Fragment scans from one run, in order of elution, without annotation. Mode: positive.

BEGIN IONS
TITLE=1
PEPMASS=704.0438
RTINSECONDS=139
175.0411 19
304.9839 13
311.0000 16
330.3650 17
355.1951 15
408.9700 19
414.0062 17
432.8246 13
436.7580 13
455.7896 15
467.4987 14
503.9310 13
518.0189 21
540.1411 16
602.0204 56
603.0264 17
644.0167 100
645.0114 46
END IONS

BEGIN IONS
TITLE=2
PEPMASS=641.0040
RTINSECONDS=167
182.9686 42
218.0235 48
260.2484 25
292.9044 38
299.1027 18
329.9320 39
342.7617 29
432.8448 22
493.8294 39
520.0118 29
566.0024 22
566.8685 22
575.9815 42
602.0232 86
603.0295 100
633.3287 19
638.0083 23
641.0001 32
END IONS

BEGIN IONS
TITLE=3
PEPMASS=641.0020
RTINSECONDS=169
391.8343 27
414.7262 21
454.8299 28
465.8880 30
468.7230 22
483.1356 21
497.9880 15
534.1666 21
552.9498 16
554.7280 25
594.1038 23
602.0129 100
602.0505 54
602.1144 25
604.0114 17
609.2955 64
622.0200 32
641.0016 27
END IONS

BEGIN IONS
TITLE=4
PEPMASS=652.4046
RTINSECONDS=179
147.0789 9
185.1568 7
213.1537 18
244.1280 100
310.2013 7
324.9771 9
339.0111 10
343.1952 7
344.2061 7
348.0444 7
363.9382 9
408.8443 6
440.2405 18
506.3411 11
524.6862 10
536.8618 5
608.2079 7
622.0155 12
END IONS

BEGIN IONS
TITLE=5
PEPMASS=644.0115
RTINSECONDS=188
135.0037 68
226.1136 66
310.8743 59
331.9631 68
341.8797 81
397.7903 55
400.8802 83
425.7322 100
434.8067 65
442.1780 46
458.8204 79
460.9579 61
469.1797 60
563.2701 67
582.0062 48
601.9964 56
602.0491 92
603.0407 52
END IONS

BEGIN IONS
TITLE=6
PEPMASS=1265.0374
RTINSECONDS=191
132.9903 6
463.8840 3
566.9748 5
594.7141 3
601.0600 4
643.9300 12
644.0096 100
645.0060 14
662.7209 3
695.1603 5
702.8712 4
714.7991 5
891.0913 6
918.8120 3
931.7242 4
938.9399 5
946.0844 3
1065.4812 3
END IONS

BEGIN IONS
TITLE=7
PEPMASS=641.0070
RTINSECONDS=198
173.0274 25
179.2205 17
278.0939 16
353.8976 20
368.1907 24
371.9692 24
394.9160 16
429.9545 16
462.8540 18
507.9912 20
522.0158 17
538.0441 21
579.0651 18
602.0085 100
602.9321 17
613.9719 20
633.4362 16
641.0091 25
END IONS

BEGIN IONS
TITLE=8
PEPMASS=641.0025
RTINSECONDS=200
290.0140 38
305.1957 26
309.0053 28
328.0215 84
334.8834 31
394.9325 29
444.8306 26
474.9652 36
497.2899 56
536.7838 24
549.1235 41
569.6948 21
583.0215 35
599.0709 24
602.0041 43
602.0345 100
603.0310 41
641.0089 36
END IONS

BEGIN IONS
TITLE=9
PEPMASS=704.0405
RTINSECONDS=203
248.1669 12
294.9547 15
317.8610 18
352.1975 14
358.9896 17
387.9282 13
391.0124 18
391.8188 13
444.0181 15
496.7952 15
540.2581 14
601.9983 14
644.0039 100
644.1995 18
645.0021 15
648.7096 15
678.9813 12
685.9870 12
END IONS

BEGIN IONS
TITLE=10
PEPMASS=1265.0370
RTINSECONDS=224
216.9194 5
544.8393 8
584.7933 5
644.0092 100
644.1516 11
645.0029 18
649.4550 3
714.9659 7
761.1263 4
943.2267 4
963.9893 4
1081.2399 4
1154.6031 4
END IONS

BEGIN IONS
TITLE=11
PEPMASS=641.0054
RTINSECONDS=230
215.9257 20
248.8559 15
284.9070 19
293.1777 18
311.9475 25
313.0177 15
340.8654 16
385.2174 16
388.8761 17
445.0150 26
466.8924 16
493.0119 15
602.0245 100
603.0110 25
603.1081 20
615.9576 23
637.9610 21
641.0005 27
END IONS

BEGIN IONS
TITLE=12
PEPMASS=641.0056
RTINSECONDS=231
195.1203 46
317.0179 22
351.2398 15
368.7773 15
394.7397 25
441.1350 21
457.7268 20
482.1184 35
507.9759 19
522.9124 18
534.0568 23
540.0069 25
555.2061 20
562.9841 25
582.6241 15
584.0086 25
601.7301 18
602.0223 100
END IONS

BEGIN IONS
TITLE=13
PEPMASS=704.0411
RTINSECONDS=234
152.8882 12
204.9951 11
210.9742 11
415.0047 9
447.8892 13
453.8099 11
507.2392 12
511.9091 14
537.9841 10
548.9482 9
582.0154 10
601.9973 9
617.9423 10
622.0302 12
644.0082 100
645.0182 19
678.0534 10
685.9767 10
END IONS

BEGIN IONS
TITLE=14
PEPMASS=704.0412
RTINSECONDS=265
208.0910 14
220.0711 12
238.9056 10
254.9325 11
304.8352 13
313.0228 15
355.1428 14
417.0300 12
442.8098 14
449.1717 12
451.0117 14
492.9880 13
582.0071 11
586.0433 12
644.0215 100
645.0198 23
653.9731 10
680.0151 18
END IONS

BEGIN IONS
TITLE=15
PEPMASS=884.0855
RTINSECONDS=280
219.0407 9
261.0941 5
263.0538 100
264.0565 16
265.0505 37
297.0627 5
328.0844 5
379.8361 6
450.8361 7
469.0276 5
552.9333 8
572.9321 6
581.0972 10
643.9627 5
645.0096 7
660.8885 6
732.9241 7
756.5610 8
END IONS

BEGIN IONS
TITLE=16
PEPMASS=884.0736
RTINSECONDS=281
205.0462 23
261.1114 39
263.0600 100
264.0515 23
309.1969 11
355.8352 11
393.9802 10
426.9922 9
485.9532 12
567.8953 11
592.9561 10
599.2031 9
624.0090 12
634.7661 9
644.0065 22
695.9434 9
744.7686 11
753.9622 12
END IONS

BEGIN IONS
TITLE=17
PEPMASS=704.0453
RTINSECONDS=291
159.0186 7
200.9233 13
409.1700 17
444.8838 10
476.7668 11
483.7512 12
485.0693 15
491.0963 12
498.0025 8
508.9573 15
511.9256 8
514.7985 10
570.3264 14
576.9184 12
641.0089 10
644.0147 100
645.0175 13
646.0233 9
END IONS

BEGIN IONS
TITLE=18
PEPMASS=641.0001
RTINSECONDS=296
163.0364 43
220.9278 49
293.0894 69
343.0109 44
365.1317 50
443.0767 47
457.9128 49
460.8799 38
465.1502 43
493.9532 45
494.1562 56
518.5084 38
525.0550 46
532.0098 76
562.0156 39
583.0381 45
602.0182 100
639.0577 39
END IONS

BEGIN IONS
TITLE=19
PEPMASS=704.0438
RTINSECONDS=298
115.0760 13
294.8741 11
302.0371 16
339.0638 14
342.7758 11
355.0803 17
461.1189 15
467.0084 14
510.9629 15
515.0076 9
556.1537 9
602.0167 20
602.0533 9
615.1559 10
620.7848 9
643.9593 16
644.0106 100
681.9996 12
END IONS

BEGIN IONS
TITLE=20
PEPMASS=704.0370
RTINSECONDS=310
207.9536 17
285.0268 16
301.9825 14
303.8021 21
361.0280 14
433.6570 17
450.8878 12
475.0620 12
479.1850 22
484.8443 16
486.8822 22
502.1364 16
543.1628 13
546.9035 20
560.8531 14
573.0759 15
641.4743 21
644.0157 100
END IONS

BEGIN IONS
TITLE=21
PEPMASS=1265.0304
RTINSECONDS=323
138.1120 12
245.1114 10
317.8193 8
390.2960 6
622.0635 7
644.0124 100
645.0065 13
645.1951 8
686.9754 5
723.5088 8
800.9918 8
828.0917 8
905.9388 6
943.0724 7
1010.1500 10
1042.9324 6
1059.9528 11
1186.3842 6
END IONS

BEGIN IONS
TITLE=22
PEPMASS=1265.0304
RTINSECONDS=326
107.9462 13
215.1211 14
231.1160 9
439.1972 15
549.6318 14
605.2775 8
644.0154 100
645.0079 19
669.9783 12
680.0707 14
831.3940 13
976.9112 8
981.5125 14
1147.3835 11
1163.8284 11
1201.1709 13
1204.9779 12
1225.0709 12
END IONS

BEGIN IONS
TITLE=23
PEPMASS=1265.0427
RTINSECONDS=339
226.9497 9
244.9196 18
492.7503 12
528.8081 11
564.7263 11
590.1788 11
644.0129 100
645.0125 10
646.9944 9
656.8113 10
878.3585 10
894.0092 11
936.6973 10
1048.8260 10
1078.0400 12
1083.5828 10
1097.3866 11
1184.2202 10
END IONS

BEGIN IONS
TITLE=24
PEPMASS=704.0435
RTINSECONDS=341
154.0776 10
232.9163 14
324.1562 12
331.2180 10
337.0677 10
359.0643 10
366.9370 15
419.0440 10
422.2636 11
429.2703 10
438.9678 10
446.9900 11
447.9513 10
602.0045 15
602.0453 9
643.9544 10
644.0128 100
645.0018 25
END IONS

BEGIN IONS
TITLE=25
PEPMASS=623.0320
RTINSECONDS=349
269.9362 6
289.9438 8
311.9516 7
331.9514 15
351.9619 11
353.9555 9
393.9743 22
413.9780 17
415.9734 12
455.9830 24
457.9796 8
475.9957 23
477.9879 40
478.9929 7
540.0066 100
541.0095 17
558.0150 37
623.0314 88
END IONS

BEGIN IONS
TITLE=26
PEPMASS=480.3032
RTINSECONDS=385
124.0219 14
182.9896 10
250.9281 11
252.9984 9
265.2515 13
280.9068 12
283.2583 11
284.2599 10
284.6853 13
331.2156 9
339.2896 100
340.2849 9
341.2237 11
367.1651 12
371.7962 10
413.1004 18
437.1267 11
457.2104 11
END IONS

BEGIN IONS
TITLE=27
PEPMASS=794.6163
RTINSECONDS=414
184.0731 100
185.0750 25
260.1402 11
309.1131 12
313.0870 14
322.2886 12
351.9603 9
366.9566 9
401.0015 8
441.2125 10
507.2350 8
531.1205 9
636.9274 8
644.0082 7
681.4925 7
727.9545 16
732.9125 8
733.9356 12
END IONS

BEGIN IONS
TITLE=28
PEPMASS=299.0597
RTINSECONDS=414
135.1370 15
147.0713 12
226.0514 11
240.9466 12
250.9628 18
256.9388 12
262.3132 11
266.0219 11
267.0000 31
268.9756 100
269.0514 8
269.9981 7
283.0261 11
285.0034 34
286.0050 14
287.0040 22
299.0565 4
END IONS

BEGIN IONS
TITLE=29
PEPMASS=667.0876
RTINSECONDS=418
148.0138 3
229.9494 3
234.0739 3
298.1992 4
334.2376 4
342.9906 4
365.9709 4
455.9811 4
477.9985 5
540.0051 13
620.7308 3
622.0266 100
623.0314 11
END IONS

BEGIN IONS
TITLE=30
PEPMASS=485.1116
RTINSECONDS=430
205.0040 6
207.0319 12
225.0434 5
226.0634 12
227.0393 13
228.0444 6
267.0012 8
281.0490 5
281.0699 7
283.0504 6
284.0487 9
285.0349 6
301.0569 9
302.0569 8
355.0838 5
373.1778 6
374.0995 7
485.1129 100
END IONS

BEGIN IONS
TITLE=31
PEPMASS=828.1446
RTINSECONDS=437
125.0530 23
140.0090 16
162.0135 13
182.1091 10
185.0766 9
257.1317 26
346.8552 12
454.9601 14
472.1053 11
512.6962 14
523.2373 10
544.3240 12
556.0156 10
730.9861 16
768.5049 10
770.4754 10
792.5306 11
828.1410 100
END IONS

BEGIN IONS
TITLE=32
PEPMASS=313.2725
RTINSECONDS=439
172.0776 11
190.9984 12
207.0290 19
225.0389 70
229.0020 26
248.9807 32
254.1414 11
254.9677 12
265.0172 31
265.0583 11
266.0168 15
266.9951 100
281.0482 31
282.0519 24
283.0309 89
284.0337 12
285.0156 15
299.0641 31
END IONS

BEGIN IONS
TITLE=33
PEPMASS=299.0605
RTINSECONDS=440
149.0601 15
193.9820 13
205.0126 16
207.0283 9
225.0422 31
240.9998 11
248.9832 29
265.0087 10
266.0197 19
266.9943 26
267.0239 11
267.9973 12
270.0735 20
281.0521 81
282.0315 10
283.0268 39
284.0308 14
299.0595 100
END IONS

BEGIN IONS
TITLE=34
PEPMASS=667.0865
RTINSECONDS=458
137.0103 5
144.1076 10
190.9702 7
297.2085 9
314.2168 5
327.2245 5
413.2575 12
454.2987 7
473.2800 6
540.0033 5
541.0331 8
558.0327 9
558.4893 10
606.9567 7
610.3165 7
622.0325 100
623.0292 25
665.0239 7
END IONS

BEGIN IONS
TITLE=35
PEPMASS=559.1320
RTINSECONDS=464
164.9631 4
223.0554 5
225.0409 8
226.0531 6
226.0704 5
227.0454 6
228.0388 4
267.9974 6
268.9939 6
285.0047 5
300.0573 5
301.0563 13
301.2165 4
356.0601 7
357.0630 4
358.0627 5
463.2166 5
559.1299 100
END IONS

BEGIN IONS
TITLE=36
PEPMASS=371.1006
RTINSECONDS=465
147.0657 11
149.0419 18
207.0524 7
250.9695 8
266.9998 40
267.9998 13
268.9743 8
268.9969 7
269.9935 10
270.9967 7
281.0475 14
283.0392 7
285.0074 100
286.0129 33
286.9949 8
297.9892 7
299.0634 43
355.0623 8
END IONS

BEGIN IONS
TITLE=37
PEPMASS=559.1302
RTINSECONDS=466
207.0333 3
223.0589 7
225.0443 8
226.0565 5
227.0371 5
268.0046 4
269.0068 4
271.9807 3
281.0316 4
285.0156 6
300.0603 4
301.0598 8
355.0614 3
356.0727 7
357.0721 5
357.2440 3
358.0604 4
559.1309 100
END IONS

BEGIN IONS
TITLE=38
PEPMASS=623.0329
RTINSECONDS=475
247.9319 5
289.9454 5
331.9515 21
351.9620 11
393.9671 21
413.9789 18
414.9659 6
415.9708 16
455.9936 16
457.9747 5
475.9935 25
477.9901 44
478.9920 8
540.0065 89
541.0125 12
558.0192 34
559.0226 8
623.0338 100
END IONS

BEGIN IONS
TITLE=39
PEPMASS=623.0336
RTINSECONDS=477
287.9439 4
289.9419 8
290.0026 7
291.9397 6
331.9523 18
332.9394 5
336.9526 6
351.9615 6
393.9677 23
413.9768 7
415.9738 17
455.9951 10
475.9926 19
477.9872 27
540.0024 73
541.0144 10
558.0121 24
623.0341 100
END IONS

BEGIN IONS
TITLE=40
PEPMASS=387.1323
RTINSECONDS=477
107.0167 25
147.0691 14
149.0426 75
167.0533 56
168.0553 22
207.0282 15
225.0364 25
265.0161 21
266.9964 14
280.0671 14
281.0488 53
282.0478 19
283.0457 15
299.0238 26
299.0598 100
300.0601 15
301.0652 18
370.2814 15
END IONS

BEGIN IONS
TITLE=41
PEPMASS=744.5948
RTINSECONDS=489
167.9215 13
184.0719 100
190.8956 14
242.8394 9
303.9254 11
344.7849 17
351.1323 15
355.1356 7
364.1886 11
400.7210 12
525.3199 8
554.2795 14
604.4680 12
686.2720 13
691.0121 11
705.6414 8
710.3910 11
742.5176 12
END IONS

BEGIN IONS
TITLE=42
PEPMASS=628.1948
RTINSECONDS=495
223.0645 60
224.0664 13
225.0440 27
267.0004 27
267.9990 10
281.0493 24
285.0112 40
286.0121 12
299.0633 48
300.0634 15
341.0164 23
355.0718 100
356.0734 40
357.0681 16
359.0332 22
360.0316 10
371.1011 23
429.0906 9
END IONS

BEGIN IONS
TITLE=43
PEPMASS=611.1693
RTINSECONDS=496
223.0630 31
224.0659 12
225.0396 19
266.9972 25
267.9967 11
268.9885 7
281.0495 15
285.0089 52
286.0086 9
287.0087 6
299.0618 22
300.0592 8
341.0164 14
355.0701 100
356.0704 34
357.0672 18
359.0274 11
371.1019 14
END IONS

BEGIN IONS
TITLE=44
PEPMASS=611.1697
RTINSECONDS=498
187.1517 18
198.2213 18
208.0343 21
211.0983 17
223.0619 72
223.1903 17
225.0408 55
226.0547 31
266.9995 32
281.0493 26
285.0098 100
301.0730 18
341.0188 20
355.0692 79
356.0703 38
359.0286 34
360.0323 28
374.0788 24
END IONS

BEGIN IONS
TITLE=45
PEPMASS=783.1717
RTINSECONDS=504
99.0840 15
146.9826 11
184.0120 10
184.0334 18
184.0723 100
185.0739 19
190.9023 9
196.0754 11
224.0714 11
229.0399 9
386.1840 9
399.2418 10
467.4229 13
517.9304 9
558.2073 12
561.2752 11
582.6026 11
783.1737 25
END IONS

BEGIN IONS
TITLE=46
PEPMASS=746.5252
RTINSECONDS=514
117.0909 40
175.1286 15
184.0724 100
185.0622 20
186.0780 16
190.9103 13
233.1749 23
240.1111 13
258.8892 18
308.3098 17
332.9461 16
406.9426 15
421.3678 15
437.2958 20
534.9752 13
578.5283 13
623.4475 13
744.5745 15
END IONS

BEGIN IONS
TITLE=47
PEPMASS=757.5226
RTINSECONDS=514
166.0108 18
184.0735 49
184.1012 22
190.8995 20
223.9665 13
284.8245 18
337.2656 12
342.7766 16
368.8219 16
391.2700 12
487.4108 17
525.2537 12
546.6769 12
552.1778 14
571.4642 12
661.5158 13
677.2529 15
757.5218 100
END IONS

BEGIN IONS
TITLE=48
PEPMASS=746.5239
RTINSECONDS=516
115.0715 15
117.0905 24
118.0952 24
143.0885 17
148.0463 14
175.1367 16
184.0726 100
184.8958 11
185.0930 14
186.1173 19
284.0608 17
355.3340 12
413.2983 11
414.3170 11
417.0266 12
503.3212 13
550.9865 12
742.5370 15
END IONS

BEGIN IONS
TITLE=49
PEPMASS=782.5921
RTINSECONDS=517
143.1076 13
184.0696 100
196.0777 9
256.8226 9
353.0265 12
355.0675 9
384.3198 9
410.7739 16
431.2116 7
475.0812 8
500.2299 7
514.3534 15
529.2554 10
536.2216 8
639.3899 9
642.5212 10
698.4312 8
743.0240 7
END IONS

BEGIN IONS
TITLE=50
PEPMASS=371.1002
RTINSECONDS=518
107.0941 13
133.0145 12
149.0413 14
150.0443 12
173.0594 12
207.0444 14
215.0664 21
265.0174 23
266.9980 31
267.0306 17
268.0037 50
268.9825 24
278.9761 12
281.0559 56
285.0059 100
286.0102 23
299.0609 19
355.0763 26
END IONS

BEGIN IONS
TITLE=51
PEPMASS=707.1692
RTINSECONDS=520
167.0562 4
184.8890 5
188.0445 4
189.0140 4
223.0575 7
225.0506 8
226.0400 4
285.0088 5
301.0542 6
342.0164 5
355.0659 6
356.0664 9
357.0670 12
359.0260 6
361.0206 9
361.0500 4
371.0907 4
707.1721 100
END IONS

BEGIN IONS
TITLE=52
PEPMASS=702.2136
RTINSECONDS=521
167.0550 9
223.0631 42
224.0636 10
225.0443 17
281.0492 17
285.0085 19
297.0803 9
299.0614 32
300.0638 15
341.0169 21
355.0694 100
356.0716 32
357.0675 13
359.0270 26
360.0270 10
371.1004 20
372.1030 11
429.0888 14
END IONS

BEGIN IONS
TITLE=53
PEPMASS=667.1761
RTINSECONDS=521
149.0428 14
167.0538 14
221.0829 16
225.0412 53
226.0429 12
239.0935 21
240.0951 12
266.9997 22
281.0505 17
285.0081 26
299.0595 35
341.0161 87
342.0200 19
343.0139 15
355.0664 36
359.0278 100
360.0277 27
429.0918 16
END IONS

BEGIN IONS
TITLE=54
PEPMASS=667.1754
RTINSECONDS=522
149.0437 43
167.0535 33
207.0303 12
221.0837 23
225.0437 39
239.0931 23
266.9918 12
281.0490 19
285.0096 29
299.0590 24
341.0142 66
342.0139 27
343.0123 21
355.0668 34
359.0269 100
360.0255 51
361.0214 18
429.0845 20
END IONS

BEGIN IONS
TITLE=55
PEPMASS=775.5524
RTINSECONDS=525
154.0815 21
162.9028 18
177.1147 16
183.0035 15
184.0736 100
199.0813 19
226.8208 16
244.1782 19
284.8108 16
297.1248 15
375.9138 20
391.2881 16
392.9123 16
413.2806 18
416.0956 19
438.2931 18
659.4865 18
710.9444 18
END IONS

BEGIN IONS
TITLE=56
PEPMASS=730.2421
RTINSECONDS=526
116.0794 11
149.1311 19
167.0559 15
194.9744 14
262.0704 17
293.2072 16
355.0662 29
371.0965 12
415.2328 18
419.1590 12
432.2231 11
464.2224 12
561.0951 12
575.5004 13
705.4938 15
727.4515 26
727.9689 100
728.4820 44
END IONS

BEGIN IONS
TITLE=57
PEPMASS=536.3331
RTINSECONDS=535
121.0626 9
253.0418 40
259.1285 14
269.1501 9
273.0671 18
282.2795 42
289.8088 12
309.1027 100
310.1040 19
344.7572 10
363.8058 19
365.1670 67
367.1661 10
395.2545 10
399.8168 9
421.4609 10
426.7983 14
453.7857 14
END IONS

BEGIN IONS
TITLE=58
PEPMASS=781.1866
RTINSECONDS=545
184.0711 4
223.0628 7
281.0490 4
285.0093 7
286.0107 3
299.0604 7
300.0595 3
341.0160 5
355.0678 13
356.0678 12
357.0647 7
358.0661 5
359.0286 5
360.0261 3
361.0255 4
430.0849 3
431.0847 4
781.1865 100
END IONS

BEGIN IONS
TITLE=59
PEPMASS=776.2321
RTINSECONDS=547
149.0458 13
167.0566 12
223.0632 44
224.0641 16
225.0424 13
281.0483 24
285.0089 32
299.0606 46
300.0633 13
341.0153 17
342.0158 12
355.0675 100
356.0690 29
357.0650 19
359.0291 33
360.0258 12
371.0995 26
429.0859 15
END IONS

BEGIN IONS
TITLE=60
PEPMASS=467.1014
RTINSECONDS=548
98.9842 4
188.0665 6
226.0591 6
287.1660 3
300.0689 5
343.0273 6
344.9881 9
431.8056 6
465.1598 4
467.0985 100
END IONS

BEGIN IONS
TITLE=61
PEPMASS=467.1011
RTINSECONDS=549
98.9884 8
149.0550 3
154.0851 5
155.0055 9
167.0611 8
303.2379 5
315.2226 9
353.1959 6
371.0767 7
371.3593 6
379.0236 3
389.2438 5
414.8155 5
464.2522 5
465.2865 6
465.3819 4
467.1051 100
END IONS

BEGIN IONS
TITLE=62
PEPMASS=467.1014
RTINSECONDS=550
141.0602 14
149.0430 7
155.0039 9
182.1533 12
242.9665 10
253.0915 3
268.0009 6
327.2049 8
385.2236 11
439.8385 14
465.1859 8
467.0982 100
END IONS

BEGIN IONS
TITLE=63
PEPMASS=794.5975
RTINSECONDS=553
157.1185 11
184.0720 100
190.8975 13
197.0746 13
296.0435 8
366.2597 8
366.8622 8
369.1892 9
430.9963 9
455.2312 9
464.7036 9
468.3177 8
469.8989 10
471.1797 9
500.5012 10
626.4921 11
656.4972 9
734.5591 9
END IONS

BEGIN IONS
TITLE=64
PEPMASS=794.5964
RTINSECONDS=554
146.9772 6
173.9131 7
174.1344 7
181.9837 9
184.0728 100
185.0725 13
190.8995 15
217.1012 9
267.1151 6
317.0659 5
450.1188 6
460.4058 6
496.0660 8
587.5324 6
708.2828 9
719.6357 6
733.5108 7
791.5249 9
END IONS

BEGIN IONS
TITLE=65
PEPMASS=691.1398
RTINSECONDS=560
126.0231 28
140.0683 14
141.0909 15
148.0022 24
150.0456 16
184.8851 14
191.8963 18
223.0650 37
266.9933 19
268.9855 14
286.0876 14
299.0663 17
355.0790 14
358.0702 15
431.0732 14
487.3565 14
633.4039 14
691.1373 100
END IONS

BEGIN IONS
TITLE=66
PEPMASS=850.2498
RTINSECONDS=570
223.0628 23
225.0459 8
266.9954 7
281.0492 13
285.0067 25
299.0612 31
300.0597 10
301.0614 9
341.0165 19
355.0682 100
356.0723 34
357.0677 22
359.0262 34
371.1014 31
372.1018 8
429.0887 17
430.0873 11
445.1201 8
END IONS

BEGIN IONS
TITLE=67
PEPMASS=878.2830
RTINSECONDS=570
131.0295 21
205.0084 13
225.0480 16
239.0939 36
242.1040 15
281.0562 35
299.0580 18
355.0640 100
356.0668 26
359.0247 45
371.1057 28
372.1002 17
373.0995 14
401.9806 14
416.0366 25
419.0000 15
541.1100 25
616.1545 14
END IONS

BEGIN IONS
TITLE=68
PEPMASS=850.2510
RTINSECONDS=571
223.0623 32
225.0424 11
266.9975 8
281.0512 12
285.0086 23
299.0614 27
300.0607 9
341.0174 18
342.0213 7
355.0694 100
356.0672 32
357.0682 18
359.0284 25
360.0290 8
371.0988 26
372.1001 8
429.0885 23
430.0873 7
END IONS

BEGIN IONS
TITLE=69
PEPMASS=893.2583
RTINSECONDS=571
149.0456 12
167.0522 13
221.0835 16
223.0628 24
225.0433 8
239.0947 14
281.0503 18
285.0097 14
299.0588 31
341.0183 18
355.0698 100
356.0689 39
357.0655 16
359.0282 22
371.1022 21
415.0417 8
429.0850 16
431.0927 8
END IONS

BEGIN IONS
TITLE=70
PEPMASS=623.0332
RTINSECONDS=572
289.9380 10
329.9593 9
331.9544 6
351.9609 6
373.9655 7
393.9775 15
413.9663 8
415.9706 15
455.9907 18
457.9797 7
475.9937 26
477.9873 20
539.9420 7
540.0077 100
541.0156 10
558.0198 36
621.4144 10
623.0314 87
END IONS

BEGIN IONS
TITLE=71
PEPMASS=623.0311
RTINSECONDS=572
269.9350 9
289.9362 8
331.9478 11
351.9609 10
391.9803 8
393.9670 19
394.9624 8
413.9782 13
415.9689 14
455.9840 32
475.9899 24
476.9906 9
477.9891 34
540.0068 85
541.0160 16
558.0176 41
559.0068 7
623.0320 100
END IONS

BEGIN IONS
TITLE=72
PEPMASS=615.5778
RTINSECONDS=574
140.0394 9
177.0918 15
179.1399 9
248.9826 9
290.2407 4
323.2500 6
358.2813 8
362.2334 29
364.9809 6
404.9628 9
423.1301 9
447.9675 3
558.4809 8
559.4779 5
572.0684 4
613.5151 6
613.9813 6
615.5712 100
END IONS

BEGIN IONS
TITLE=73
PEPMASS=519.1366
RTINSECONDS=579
147.0640 17
149.0436 36
167.0540 30
168.0565 13
207.0304 12
221.0849 12
225.0397 12
239.0928 16
281.0484 54
282.0500 31
283.0540 18
299.0591 100
300.0582 23
326.9634 26
328.9615 12
344.9740 45
359.0295 17
415.0401 12
END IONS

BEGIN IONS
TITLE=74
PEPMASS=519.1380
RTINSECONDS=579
147.0631 10
149.0453 38
167.0550 21
221.0860 13
223.0662 11
225.0431 14
239.0935 17
265.0213 12
281.0540 46
282.0548 14
283.0461 17
299.0621 100
300.0665 16
301.0582 15
326.9619 24
327.9689 10
344.9775 28
415.0345 10
END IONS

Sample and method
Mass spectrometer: maXis
Run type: blank
Method: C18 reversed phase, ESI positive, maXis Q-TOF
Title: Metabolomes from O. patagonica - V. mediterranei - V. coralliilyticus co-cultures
